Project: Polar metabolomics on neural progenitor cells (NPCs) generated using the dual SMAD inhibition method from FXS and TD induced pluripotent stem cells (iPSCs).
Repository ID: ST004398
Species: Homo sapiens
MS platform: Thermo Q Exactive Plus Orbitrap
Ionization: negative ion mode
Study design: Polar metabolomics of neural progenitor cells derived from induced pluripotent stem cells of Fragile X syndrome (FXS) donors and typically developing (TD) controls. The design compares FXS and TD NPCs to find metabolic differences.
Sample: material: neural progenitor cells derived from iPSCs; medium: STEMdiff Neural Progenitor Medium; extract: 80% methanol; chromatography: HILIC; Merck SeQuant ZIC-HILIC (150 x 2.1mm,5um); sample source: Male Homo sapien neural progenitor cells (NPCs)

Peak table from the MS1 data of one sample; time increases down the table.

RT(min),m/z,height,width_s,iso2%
7.99,100.984,2.3e5,31,-
7.99,212.064,1.6e5,8,-
8.00,445.083,2.2e5,14,-
8.02,71.012,1.2e6,27,-
8.02,179.055,9.5e5,18,-
8.02,364.106,3.7e5,8,-
8.02,72.008,2.1e5,8,-
8.02,90.970,2.0e5,24,-
8.02,103.998,1.7e5,24,-
8.02,215.021,1.7e5,8,-
8.02,224.065,1.4e5,11,-
8.02,282.065,1.2e5,17,-
8.02,378.072,3.9e5,21,-
8.02,547.169,2.7e5,11,-
8.04,113.023,1.2e6,31,-
8.04,154.061,9.0e5,18,-
8.04,143.034,3.6e5,31,-
8.04,97.003,2.1e5,30,-
8.04,156.066,2.0e5,11,-
8.04,217.037,1.9e5,6,-
8.04,153.066,1.7e5,13,-
8.04,353.073,1.5e5,10,-
8.04,404.014,1.4e5,7,-
8.06,199.062,4.4e5,10,-
8.06,203.057,4.0e5,8,-
8.06,191.093,4.0e5,34,-
8.06,397.079,3.6e5,17,-
8.06,187.072,3.3e5,13,-
8.06,231.098,3.2e5,10,-
8.06,153.029,3.2e5,16,-
8.06,149.035,2.9e5,7,-
8.06,115.014,2.9e5,6,-
8.06,190.061,2.8e5,8,-
8.06,168.040,2.7e5,14,-
8.06,215.093,2.5e5,7,-
8.06,201.089,2.4e5,11,-
8.06,219.088,2.4e5,11,-
8.06,215.068,2.3e5,10,-
8.06,118.003,2.3e5,7,-
8.06,189.041,2.3e5,13,-
8.06,164.065,2.2e5,4,-
8.06,108.044,2.1e5,21,-
8.06,155.045,2.1e5,25,-
8.06,178.072,2.0e5,7,-
8.06,160.070,2.0e5,10,-
8.06,281.115,1.9e5,4,-
8.06,136.014,1.9e5,10,-
8.06,127.014,1.8e5,6,-
8.06,124.039,1.6e5,17,-
8.06,151.070,1.6e5,14,-
8.06,238.084,1.6e5,4,-
8.06,205.052,1.5e5,8,-
8.06,135.038,1.4e5,23,-
8.06,188.082,1.4e5,6,-
8.06,254.105,1.4e5,4,-
8.06,244.120,1.3e5,4,-
8.06,250.085,1.3e5,4,-
8.06,260.115,1.3e5,6,-
8.06,235.073,1.3e5,4,-
8.06,269.079,1.2e5,6,-
8.06,254.116,1.2e5,4,-
8.09,242.991,6.0e5,11,-
8.09,203.020,5.0e5,7,-
8.09,166.053,4.1e5,99,-
8.09,136.862,3.5e5,17,-
8.09,288.076,3.1e5,6,-
8.09,294.029,2.3e5,10,-
8.09,125.023,2.0e5,23,-
8.09,161.008,1.5e5,16,-
8.09,262.050,1.3e5,8,-
8.09,325.125,1.2e6,7,-
8.09,319.027,1.3e5,6,-
8.11,132.867,1.0e6,18,-
8.11,134.864,6.5e5,16,-
8.11,116.070,4.2e5,89,-
8.11,199.170,2.7e5,28,-
8.11,395.064,1.5e5,10,-
8.12,362.078,8.0e5,7,-
8.12,276.063,3.1e5,7,-
8.12,352.088,2.4e5,5,-
8.14,319.078,8.5e5,7,-
8.14,313.113,7.4e5,7,-
8.14,337.089,5.2e5,7,-
8.14,155.035,3.7e5,11,-
8.14,316.034,2.9e5,6,-
8.14,117.044,2.7e5,14,-
8.14,147.055,2.5e5,8,-
8.14,432.129,2.4e5,6,-
8.14,171.102,2.3e5,28,-
8.14,158.054,2.2e5,32,-
8.14,197.082,2.0e5,8,-
8.14,244.988,2.0e5,10,-
8.14,459.169,1.9e5,5,-
8.14,242.068,1.6e5,4,-
8.14,222.078,1.5e5,4,-
8.14,240.100,1.4e5,4,-
8.14,239.069,1.4e5,3,-
8.14,276.100,1.4e5,4,-
8.14,195.067,1.4e5,6,-
8.14,235.083,1.3e5,4,-
8.14,471.070,1.2e5,10,-
8.14,226.084,1.2e5,6,-
8.14,292.059,5.4e5,6,-
8.16,374.053,3.5e5,13,-
8.16,165.018,3.2e5,13,-
8.16,270.065,2.4e5,10,-
8.16,158.081,1.9e5,10,-
8.16,211.001,1.7e5,10,-
8.16,236.023,1.7e5,8,-
8.16,144.019,1.4e5,6,-
8.16,241.012,1.3e5,13,-
8.16,522.088,1.2e5,8,-
8.18,108.011,8.5e5,11,-
8.18,167.043,7.1e5,14,-
8.18,385.062,5.6e5,23,-
8.18,84.044,2.3e5,14,-
8.18,257.078,2.1e5,12,-
8.18,161.008,2.0e5,8,-
8.18,302.035,1.9e5,13,-
8.18,122.023,1.8e5,51,-
8.18,298.024,1.6e5,7,-
8.18,809.098,1.4e5,6,-
8.21,838.134,5.5e5,8,-
8.21,146.058,5.3e5,11,-
8.21,787.117,5.2e5,10,-
8.21,343.076,5.2e5,17,-
8.21,393.048,4.7e5,14,-
8.21,131.045,3.4e5,6,-
8.21,143.070,2.2e5,13,-
8.21,390.049,2.1e5,11,-
8.21,368.055,2.1e5,14,-
8.21,72.008,2.0e5,8,-
8.21,106.048,1.6e5,17,-
8.21,356.031,1.5e5,15,-
8.23,374.041,9.0e5,14,-
8.23,214.035,5.5e5,11,-
8.23,249.022,5.4e5,8,-
8.23,79.956,4.3e5,14,-
8.23,72.992,2.8e5,18,-
8.23,392.036,2.1e5,11,-
8.23,108.032,1.7e5,6,-
8.23,286.978,1.7e5,8,-
8.23,319.048,1.2e5,15,-
8.23,373.022,5.6e5,10,-
8.23,350.049,2.1e5,8,-
8.23,418.000,1.7e5,10,-
8.23,396.006,1.3e5,8,-
8.25,201.020,1.1e6,13,-
8.25,367.051,9.9e5,24,-
8.25,253.002,8.9e5,13,-
8.25,85.028,7.2e5,14,-
8.25,130.086,6.6e5,162,-
8.25,357.027,5.2e5,14,-
8.25,176.154,4.7e5,10,-
8.25,321.013,3.7e5,10,-
8.25,101.071,3.7e5,11,-
8.25,200.024,3.4e5,10,-
8.25,143.034,2.9e5,6,-
8.25,127.002,2.7e5,15,-
8.25,100.003,2.5e5,30,-
8.25,76.003,2.3e5,7,-
8.25,839.136,2.1e5,10,-
8.25,436.023,2.1e5,10,-
8.25,375.003,2.0e5,8,-
8.25,164.065,1.9e5,7,-
8.25,84.019,1.7e5,7,-
8.25,393.013,1.6e5,11,-
8.25,373.057,1.5e5,13,-
8.25,419.009,1.4e5,13,-
8.25,236.077,1.3e5,4,-
8.25,392.052,1.3e5,13,-
8.25,152.082,1.2e5,6,-
8.26,447.023,1.7e5,11,-
8.26,454.095,1.3e5,10,-
8.28,174.950,8.1e5,11,-
8.28,437.020,7.7e5,10,-
8.28,278.998,7.5e5,20,-
8.28,174.999,6.0e5,7,-
8.28,175.041,4.5e5,8,-
8.28,390.036,3.4e5,11,-
8.28,234.991,3.1e5,11,-
8.28,119.034,2.1e5,21,-
8.28,97.106,1.9e5,17,-
8.28,212.074,1.7e5,25,-
8.28,103.039,1.6e5,21,-
8.28,549.059,1.4e5,8,-
8.28,207.014,1.3e5,6,-
8.28,520.036,2.9e5,10,-
8.28,543.061,1.4e5,10,-
8.28,409.043,1.3e5,8,-
8.28,506.040,1.3e5,10,-
8.30,175.014,1.1e6,15,-
8.30,175.011,5.5e5,14,-
8.30,498.041,2.4e5,10,-
8.30,278.002,2.0e5,19,-
8.30,469.019,1.9e5,8,-
8.30,362.050,1.6e5,11,-
8.30,187.097,1.6e5,20,-
8.30,372.030,2.5e5,10,-
8.32,84.027,2.4e5,65,-
8.32,389.013,1.8e5,11,-
8.32,519.095,1.6e5,11,-
8.33,571.054,2.2e5,10,-
8.35,113.034,6.5e5,28,-
8.35,209.029,6.3e5,40,-
8.35,175.035,6.3e5,11,-
8.35,341.109,3.0e5,10,-
8.35,107.036,2.8e5,6,-
8.35,371.083,2.2e5,11,-
8.35,136.862,1.6e5,8,-
8.37,471.105,3.9e5,8,-
8.37,345.063,1.4e5,8,-
8.37,196.053,1.3e5,7,-
8.37,504.092,2.9e5,7,-
8.39,99.044,7.7e5,11,-
8.39,412.031,3.8e5,10,-
8.39,453.073,3.2e5,7,-
8.39,355.979,1.8e5,8,-
8.39,526.073,1.7e5,7,-
8.39,129.029,1.5e5,6,-
8.39,182.056,1.3e5,6,-
8.40,364.088,2.3e5,10,-
8.42,431.091,1.2e6,13,8
8.42,231.062,8.2e5,10,-
8.42,356.976,6.0e5,10,-
8.42,74.992,2.0e5,18,-
8.42,193.035,1.5e5,11,-
8.42,490.094,1.5e5,11,-
8.44,144.065,3.4e5,13,-
8.44,180.077,1.8e5,17,-
8.44,172.070,1.6e5,14,-
8.44,108.044,1.5e5,13,-
8.44,164.071,1.3e5,17,-
8.44,124.014,1.3e5,11,-
8.44,328.046,1.8e5,7,-
8.46,204.051,1.1e6,10,-
8.46,481.101,1.3e5,11,-
8.46,213.185,1.3e5,8,-
8.47,350.040,2.0e5,9,-
8.47,637.143,1.6e5,11,-
8.49,338.066,6.5e5,10,-
8.49,71.012,5.0e5,14,-
8.49,329.062,2.7e5,16,-
8.49,651.114,2.2e5,10,20
8.49,143.045,2.1e5,13,-
8.49,172.957,2.0e5,14,-
8.49,354.061,1.7e5,8,-
8.49,361.119,1.7e5,8,-
8.49,107.060,1.3e5,7,-
8.49,488.028,3.5e5,10,11
8.51,152.533,9.1e5,13,-
8.51,657.123,4.5e5,10,-
8.51,410.050,2.8e5,9,-
8.51,76.519,2.3e5,13,-
8.51,254.078,2.3e5,13,-
8.51,220.083,1.8e5,17,-
8.51,109.003,1.6e5,17,-
8.51,118.003,1.6e5,14,-
8.52,636.148,5.8e5,10,-
8.52,498.104,3.5e5,10,-
8.52,304.061,2.9e5,12,-
8.52,231.088,1.3e5,4,-
8.52,239.068,1.2e5,4,-
8.53,193.072,3.5e5,21,-
8.53,143.035,2.3e5,11,-
8.53,149.054,2.3e5,11,-
8.53,126.030,2.2e5,57,-
8.53,344.032,2.2e5,13,-
8.53,126.018,2.2e5,13,-
8.53,79.029,1.9e5,8,-
8.53,248.079,1.8e5,4,-
8.53,593.144,1.7e5,7,-
8.53,215.068,1.7e5,6,-
8.53,170.996,1.6e5,10,-
8.53,122.054,1.5e5,11,-
8.53,152.082,1.5e5,8,-
8.53,207.088,1.5e5,16,-
8.53,194.056,1.5e5,10,-
8.53,101.034,1.3e5,10,-
8.53,217.084,1.3e5,6,-
8.53,243.062,1.3e5,14,-
8.54,372.970,1.4e5,13,-
8.54,228.099,1.3e5,10,-
8.56,138.066,8.9e5,58,-
8.56,286.060,7.2e5,8,-
8.56,200.057,5.6e5,28,-
8.56,146.054,4.3e5,16,-
8.56,288.066,4.2e5,11,-
8.56,459.086,3.6e5,7,-
8.56,151.061,3.2e5,8,-
8.56,84.019,3.1e5,18,-
8.56,117.019,3.1e5,7,-
8.56,94.040,2.6e5,20,-
8.56,167.996,2.5e5,8,-
8.56,141.066,2.4e5,30,-
8.56,123.030,2.3e5,21,-
8.56,207.014,2.3e5,14,-
8.56,148.062,2.1e5,34,-
8.56,164.057,2.1e5,8,-
8.56,481.069,2.0e5,7,-
8.56,178.072,1.7e5,6,-
8.56,129.029,1.7e5,8,-
8.56,136.014,1.7e5,7,-
8.56,106.036,1.6e5,14,-
8.56,306.105,1.4e5,10,-
8.56,139.014,1.4e5,16,-
8.56,487.031,1.3e5,8,-
8.56,215.057,1.3e5,16,-
8.56,475.098,2.2e5,7,-
8.56,382.100,1.3e5,8,-
8.58,146.038,6.4e5,7,-
8.58,337.078,5.3e5,7,-
8.58,153.029,2.3e5,13,-
8.58,321.037,1.9e5,7,-
8.58,146.025,1.6e5,6,-
8.58,206.068,1.5e5,13,-
8.58,197.082,1.2e5,7,-
8.58,475.114,1.2e5,7,-
8.59,497.095,2.8e5,7,-
8.59,521.132,2.0e5,7,-
8.59,338.073,1.7e5,6,-
8.61,168.027,9.6e5,11,-
8.61,78.958,8.3e5,6,-
8.61,337.063,4.2e5,4,-
8.61,250.019,1.4e5,6,-
8.61,110.984,1.3e5,6,-
8.61,320.062,1.2e5,7,-
8.61,315.069,3.3e5,5,14
8.61,331.055,1.5e5,7,-
8.63,174.016,7.6e5,8,-
8.63,350.073,5.5e5,7,-
8.63,174.024,4.8e5,8,-
8.63,147.042,4.5e5,11,-
8.63,174.055,3.4e5,8,-
8.63,489.142,2.2e5,7,-
8.63,186.025,1.8e5,8,-
8.63,511.125,1.7e5,7,-
8.63,383.084,1.3e5,8,-
8.65,76.969,1.1e6,30,-
8.65,172.929,3.6e5,7,-
8.65,95.060,2.7e5,105,-
8.65,397.114,1.5e5,10,-
8.68,329.112,9.7e5,8,2
8.68,343.076,6.7e5,7,-
8.68,371.071,3.8e5,8,-
8.68,175.160,3.3e5,11,-
8.68,357.107,2.6e5,8,-
8.68,92.013,2.1e5,14,-
8.68,94.037,2.0e5,68,-
8.68,96.992,1.8e5,11,-
8.68,351.094,1.8e5,10,-
8.68,84.044,1.4e5,31,-
8.68,118.050,1.3e5,6,-
8.72,111.055,1.1e6,43,-
8.72,95.960,1.1e6,13,-
8.72,152.011,1.1e6,13,-
8.72,135.055,8.1e5,28,-
8.72,134.046,7.6e5,23,-
8.72,96.008,7.4e5,65,-
8.72,174.050,7.1e5,13,-
8.72,174.114,6.6e5,11,-
8.72,174.066,6.1e5,10,-
8.72,196.062,5.6e5,8,-
8.72,204.088,5.5e5,37,-
8.72,203.093,5.3e5,27,-
8.72,232.084,5.1e5,4,-
8.72,137.046,5.0e5,7,-
8.72,191.093,4.9e5,43,-
8.72,98.035,4.1e5,41,-
8.72,142.040,4.0e5,27,-
8.72,155.035,3.6e5,21,-
8.72,242.104,3.3e5,7,-
8.72,141.029,3.3e5,10,-
8.72,196.022,3.0e5,10,-
8.72,72.992,2.9e5,6,-
8.72,172.930,2.8e5,6,-
8.72,224.094,2.7e5,14,-
8.72,216.052,2.7e5,7,-
8.72,168.077,2.6e5,25,-
8.72,119.035,2.5e5,7,-
8.72,252.100,2.0e5,13,-
8.72,187.097,1.9e5,48,-
8.72,119.043,1.9e5,14,-
8.72,254.105,1.8e5,7,-
8.72,221.067,1.6e5,7,-
8.72,281.115,1.5e5,7,-
8.72,296.126,1.4e5,10,-
8.72,241.120,1.3e5,6,-
8.75,177.077,1.2e6,17,-
8.75,146.035,1.2e6,17,-
8.75,172.062,1.1e6,17,-
8.75,111.019,1.1e6,13,-
8.75,168.042,1.0e6,13,-
8.75,190.073,9.5e5,16,-
8.75,152.045,9.2e5,14,-
8.75,119.024,9.1e5,27,-
8.75,210.078,8.3e5,16,-
8.75,94.003,8.1e5,6,-
8.75,201.077,7.8e5,27,-
8.75,213.089,7.6e5,10,-
